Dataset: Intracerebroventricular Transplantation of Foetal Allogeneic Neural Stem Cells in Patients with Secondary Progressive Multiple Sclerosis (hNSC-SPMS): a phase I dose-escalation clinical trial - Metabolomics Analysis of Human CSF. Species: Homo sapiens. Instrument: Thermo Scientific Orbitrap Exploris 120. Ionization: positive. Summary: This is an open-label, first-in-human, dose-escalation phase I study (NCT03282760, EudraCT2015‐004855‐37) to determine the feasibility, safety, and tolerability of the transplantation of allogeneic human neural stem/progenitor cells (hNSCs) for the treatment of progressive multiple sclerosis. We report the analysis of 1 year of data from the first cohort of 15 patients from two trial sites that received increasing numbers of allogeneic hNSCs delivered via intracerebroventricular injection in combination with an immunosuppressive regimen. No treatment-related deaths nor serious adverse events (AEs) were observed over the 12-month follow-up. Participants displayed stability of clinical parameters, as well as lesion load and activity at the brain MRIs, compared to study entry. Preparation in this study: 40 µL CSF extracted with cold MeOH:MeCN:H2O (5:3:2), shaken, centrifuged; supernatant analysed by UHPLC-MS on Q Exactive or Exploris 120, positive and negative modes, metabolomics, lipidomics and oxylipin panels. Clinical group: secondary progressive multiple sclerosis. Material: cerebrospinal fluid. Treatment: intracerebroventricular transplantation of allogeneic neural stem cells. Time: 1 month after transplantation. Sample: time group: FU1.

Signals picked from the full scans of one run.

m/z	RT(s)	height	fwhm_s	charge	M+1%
931.2049	160	4.9e5	3	1	85
468.3897	160	4.7e5	2	1	23
651.1039	160	4.1e5	1	1	49
658.2058	160	3.2e5	2	1	62
725.0990	160	1.5e5	1	1	50
174.1277	160	1.4e5	12	-	-
926.2493	160	9.7e4	4	1	84
170.0964	160	9.0e4	12	-	-
80.0495	160	7.1e5	12	1	4
102.1279	160	3.1e5	12	-	-
424.3634	160	2.4e5	2	1	25
69.0446	160	2.0e5	9	-	-
435.2025	160	8.4e4	1	-	-
105.0425	160	7.7e4	6	-	-
213.1418	160	7.2e4	12	-	-
431.3248	160	5.6e4	2	-	-
254.2478	161	2.7e5	1	-	-
380.3371	161	1.7e5	2	1	24
767.1362	161	1.4e5	3	1	74
574.3166	161	8.1e4	1	-	-
548.3010	161	8.4e5	1	1	35
531.2744	161	6.3e5	1	1	35
713.1072	161	5.3e5	2	1	68
427.3031	161	4.9e5	1	1	20
576.3324	161	4.8e5	1	1	31
708.1516	161	2.1e5	1	-	-
569.2304	161	1.5e5	1	1	39
762.1806	161	1.0e5	2	1	73
540.1241	161	9.5e4	1	-	-
745.1546	161	9.2e4	5	1	70
391.1764	161	6.5e4	1	-	-
363.3106	161	5.9e4	2	-	-
326.3054	161	5.2e4	2	-	-
545.0797	161	7.0e5	2	1	42
690.1412	161	2.2e5	1	1	51
655.1041	161	1.7e5	1	1	45
348.2873	161	1.1e5	3	1	21
329.1596	161	6.7e4	11	-	-
763.0840	161	7.4e5	1	1	56
113.0711	161	4.3e5	1	-	-
124.0870	161	3.6e5	1	-	-
83.0605	161	2.8e5	1	-	-
785.0659	161	1.5e5	1	1	49
717.0791	161	1.2e5	1	1	45
691.3141	161	1.0e5	1	-	-
264.0902	161	8.6e4	2	-	-
242.2114	161	5.4e4	2	-	-
125.0710	161	5.0e4	4	-	-
299.0618	162	8.0e5	2	-	-
313.1138	162	6.6e5	2	1	5
336.1298	162	6.6e5	2	-	-
427.2456	162	4.8e5	1	1	25
135.0029	162	3.7e5	2	-	-
392.3137	162	3.3e5	2	1	23
281.0511	162	2.9e5	2	-	-
322.0777	162	2.9e5	2	-	-
773.0739	162	2.5e5	1	1	66
561.1109	162	2.5e5	1	1	40
340.3574	162	2.4e5	4	1	21
918.1536	162	2.2e5	6	1	88
316.0920	162	1.8e5	2	-	-
300.0609	162	1.4e5	2	-	-
317.0899	162	1.3e5	2	-	-
314.1126	162	1.1e5	2	-	-
301.0585	162	1.0e5	2	-	-
337.1291	162	9.7e4	2	-	-
338.1266	162	8.3e4	2	-	-
335.0958	162	7.0e4	1	-	-
789.1177	162	5.6e4	3	-	-
857.1053	162	5.4e4	2	1	80
935.1638	162	5.3e4	2	1	78
338.1091	162	5.2e4	2	-	-
323.0767	162	4.9e4	1	-	-
835.1237	162	3.6e5	2	1	71
366.3731	162	2.8e5	4	1	28
397.2925	162	1.4e5	2	-	-
342.2696	162	1.2e5	2	-	-
228.1958	162	9.4e4	2	-	-
465.2800	162	6.2e4	1	-	-
838.8387	162	2.3e5	12	-	-
499.1284	162	1.5e5	1	1	40
917.1530	163	2.7e5	5	-	-
521.1184	163	1.8e5	1	1	37
723.1434	163	8.7e4	1	-	-
523.0976	163	5.6e4	2	1	33
570.1712	163	6.2e5	1	1	41
912.1977	163	1.9e5	2	1	91
505.0872	163	1.9e5	2	1	41
468.3896	163	1.1e5	1	-	-
171.1492	163	7.2e4	11	-	-
591.1008	163	6.7e4	1	-	-
598.2029	163	6.5e4	2	1	41
355.2820	163	1.8e5	4	1	25
336.3262	163	7.1e5	1	1	22
429.3188	163	7.0e5	2	1	24
403.1275	163	2.5e5	1	1	22
420.1542	163	1.2e5	1	-	-
424.3634	163	1.0e5	2	-	-
141.1023	163	6.7e4	8	-	-
311.2557	163	6.6e4	5	-	-
